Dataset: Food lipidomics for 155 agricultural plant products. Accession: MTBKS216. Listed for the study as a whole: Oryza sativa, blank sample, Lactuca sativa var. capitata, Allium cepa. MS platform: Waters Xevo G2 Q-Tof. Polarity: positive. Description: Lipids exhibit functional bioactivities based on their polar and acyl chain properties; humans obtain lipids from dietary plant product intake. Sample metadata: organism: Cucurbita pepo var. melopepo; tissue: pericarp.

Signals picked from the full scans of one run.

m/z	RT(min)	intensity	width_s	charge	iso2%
762.638	9.54	7.9e2	2	-	-
1426.414	9.54	3.7e2	1	-	-
199.170	9.54	3.1e2	3	-	-
716.525	9.54	2.8e2	2	-	-
971.876	9.55	6.2e2	5	1	-
958.876	9.55	3.8e2	1	-	-
754.713	9.55	5.9e2	5	-	-
693.466	9.55	5.0e2	1	-	-
1366.414	9.55	3.0e2	1	-	-
171.145	9.55	2.9e2	2	-	-
410.385	9.55	2.5e2	2	-	-
392.286	9.55	4.3e2	4	-	-
818.781	9.55	2.8e2	3	-	-
762.628	9.56	7.6e2	11	-	-
712.497	9.56	4.8e2	2	-	-
386.395	9.56	2.5e2	3	-	-
958.863	9.56	5.1e2	5	-	-
167.037	9.57	3.3e2	3	-	-
935.791	9.57	2.8e2	3	-	-
695.470	9.57	2.7e2	3	-	-
409.381	9.57	6.5e2	4	-	-
714.514	9.57	5.7e2	2	-	-
664.693	9.57	3.9e2	2	-	-
971.898	9.57	3.7e2	3	-	-
190.956	9.58	1.2e3	3	-	-
536.433	9.58	3.6e2	6	-	-
207.158	9.58	3.8e2	2	-	-
713.482	9.58	3.0e2	3	-	-
766.740	9.58	3.3e2	2	-	-
171.130	9.58	2.9e2	3	-	-
872.587	9.58	2.8e2	2	-	-
1006.874	9.58	2.8e2	2	-	-
713.497	9.58	2.7e2	6	-	-
129.103	9.58	2.6e2	5	-	-
573.479	9.59	3.7e2	4	-	-
546.509	9.59	3.5e2	1	-	-
1048.907	9.59	3.2e2	2	-	-
997.882	9.59	3.1e2	3	-	-
932.857	9.59	8.6e2	4	-	-
395.371	9.59	5.9e2	1	-	-
409.376	9.59	5.7e2	3	-	-
427.383	9.59	3.6e2	3	-	-
1049.843	9.59	3.4e2	2	-	-
167.033	9.60	4.0e2	2	-	-
734.589	9.60	3.1e2	2	-	-
688.474	9.60	1.1e3	2	-	-
689.505	9.60	6.0e2	4	-	-
756.543	9.60	4.6e2	2	-	-
762.606	9.60	4.6e2	4	-	-
689.493	9.61	5.4e2	6	-	-
783.729	9.61	4.6e2	3	-	-
1006.911	9.61	3.8e2	1	-	-
893.540	9.61	4.3e2	2	-	-
972.886	9.61	4.3e2	2	-	-
392.283	9.61	4.1e2	4	-	-
693.441	9.62	6.7e2	3	1	-
744.724	9.62	4.7e2	4	-	-
762.628	9.63	8.3e2	4	-	-
898.818	9.63	1.3e3	6	-	-
939.839	9.63	4.2e2	5	-	-
900.823	9.63	3.1e2	2	-	-
671.460	9.64	5.0e2	3	-	-
171.147	9.64	4.6e2	3	-	-
918.848	9.64	4.6e2	2	-	-
710.443	9.64	4.1e2	1	-	-
778.520	9.64	2.5e2	2	-	-
763.628	9.64	6.8e2	5	-	-
690.493	9.64	5.8e2	2	-	-
668.636	9.64	3.6e2	1	-	-
959.864	9.64	2.7e2	3	-	-
688.487	9.64	1.3e3	5	-	-
395.372	9.64	1.0e3	3	-	-
712.485	9.64	7.9e2	2	-	-
871.560	9.64	5.1e2	2	-	-
711.471	9.64	4.9e2	2	-	-
872.589	9.64	3.8e2	2	-	-
785.745	9.64	2.5e2	4	-	-
956.840	9.65	5.9e2	1	-	-
1302.200	9.65	3.6e2	5	-	-
673.478	9.65	3.2e2	2	-	-
705.565	9.65	3.1e2	2	-	-
899.829	9.65	8.4e2	5	-	-
396.366	9.65	4.3e2	2	-	-
595.462	9.65	3.0e2	4	-	-
695.475	9.66	5.1e2	3	-	-
894.549	9.66	5.0e2	3	-	-
734.587	9.66	3.2e2	2	-	-
1304.213	9.66	3.0e2	2	-	-
573.482	9.66	3.6e2	4	-	-
881.832	9.66	2.8e2	1	-	-
536.428	9.67	4.8e2	3	1	-
171.140	9.67	2.7e2	2	-	-
714.526	9.67	8.3e2	1	-	-
994.884	9.67	7.7e2	4	-	-
783.741	9.67	4.5e2	2	-	-
171.151	9.67	4.2e2	2	-	-
768.749	9.67	2.6e2	2	-	-
717.444	9.67	4.6e2	1	-	-
1303.214	9.67	4.5e2	3	-	-
1061.899	9.68	7.9e2	3	-	-
392.289	9.68	6.2e2	4	-	-
733.588	9.68	2.9e2	2	-	-
932.738	9.68	2.9e2	3	-	-
905.735	9.68	2.5e2	1	-	-
129.102	9.68	3.9e2	3	-	-
279.093	9.68	2.7e2	3	-	-
932.772	9.68	2.4e2	2	-	-
908.828	9.69	1.2e3	2	-	-
1022.881	9.69	9.9e2	8	-	-
766.732	9.69	7.2e2	2	-	-
995.885	9.69	4.6e2	3	1	-
871.560	9.69	4.3e2	2	-	-
763.648	9.69	3.9e2	1	1	-
747.620	9.69	2.6e2	1	-	-
190.959	9.69	7.8e2	6	-	-
689.503	9.69	5.0e2	3	-	-
371.311	9.69	2.7e2	1	-	-
691.508	9.70	3.4e2	2	-	-
392.280	9.70	3.0e2	2	-	-
167.033	9.70	6.4e2	2	-	-
757.557	9.70	3.3e2	1	-	-
744.726	9.70	2.7e2	2	-	-
1023.915	9.70	5.5e2	8	-	-
171.148	9.70	4.9e2	1	-	-
763.617	9.70	3.1e2	2	-	-
1004.820	9.70	2.8e2	1	-	-
747.602	9.70	2.5e2	4	-	-
908.842	9.71	6.5e2	2	1	-
695.454	9.71	3.2e2	2	-	-
147.930	9.71	1.1e3	4	-	-
190.952	9.71	5.0e2	3	-	-
395.357	9.71	3.6e2	3	-	-
713.494	9.71	3.5e2	4	-	-
338.344	9.71	2.5e2	3	-	-
170.127	9.72	1.0e3	4	-	-
768.750	9.72	3.0e2	2	-	-
733.593	9.72	4.5e2	2	1	-
1046.873	9.72	3.4e2	2	-	-
766.746	9.73	4.5e2	3	-	-
1061.906	9.73	1.2e3	3	1	-
908.823	9.73	9.3e2	2	-	-
693.447	9.73	4.1e2	5	-	-
984.870	9.73	3.3e2	1	-	-
910.845	9.73	2.7e2	1	-	-
949.856	9.73	2.6e2	2	-	-
880.821	9.74	5.4e2	2	1	-
1179.015	9.74	3.0e2	4	-	-
767.766	9.74	5.8e2	1	1	-
695.473	9.74	3.0e2	2	-	-
395.365	9.74	3.0e2	2	-	-
933.773	9.74	2.7e2	2	-	-
893.533	9.74	5.8e2	1	-	-
872.602	9.74	5.0e2	1	-	-
139.123	9.75	3.3e2	4	-	-
190.958	9.75	1.0e3	6	-	-
756.549	9.75	6.4e2	4	-	-
671.462	9.75	4.8e2	3	-	-
219.171	9.75	4.5e2	2	-	-
234.054	9.75	4.0e2	2	-	-
994.879	9.75	3.0e2	3	-	-
716.520	9.75	2.9e2	3	-	-
1061.889	9.76	4.9e2	3	-	-
710.484	9.76	4.3e2	2	-	-
906.844	9.76	4.3e2	3	-	-
171.145	9.76	3.1e2	3	-	-
1023.895	9.77	6.6e2	4	-	-
714.503	9.77	6.1e2	2	-	-
945.856	9.77	8.3e2	5	-	-
693.442	9.77	4.7e2	2	-	-
872.554	9.77	3.5e2	2	-	-
130.054	9.77	3.1e2	2	-	-
149.937	9.77	3.0e2	2	-	-
778.534	9.77	2.7e2	2	-	-
909.813	9.77	2.7e2	1	-	-
1024.912	9.78	5.7e2	5	1	-
167.034	9.78	4.8e2	3	-	-
713.471	9.78	3.9e2	3	-	-
689.503	9.78	3.0e2	1	-	-
169.134	9.79	5.3e2	1	-	-
714.488	9.79	4.0e2	7	-	-
768.718	9.79	3.1e2	2	-	-
1062.885	9.79	6.3e2	2	-	-
279.169	9.79	4.6e2	1	-	-
1307.249	9.79	4.0e2	4	-	-
697.477	9.79	3.1e2	2	-	-
338.343	9.80	4.2e2	3	-	-
970.869	9.80	3.5e2	2	-	-
1004.827	9.80	3.0e2	2	-	-
711.483	9.80	4.0e2	4	-	-
892.524	9.80	2.6e2	3	-	-
149.931	9.80	1.2e3	15	-	-
536.440	9.80	3.0e2	3	-	-
893.560	9.80	2.4e2	3	-	-
763.641	9.80	2.4e2	3	-	-
756.560	9.81	5.2e2	2	-	-
690.513	9.81	3.4e2	6	1	-
944.860	9.81	1.3e3	4	-	-
536.432	9.81	3.1e2	4	-	-
872.602	9.81	2.7e2	3	-	-
894.530	9.81	2.4e2	4	-	-
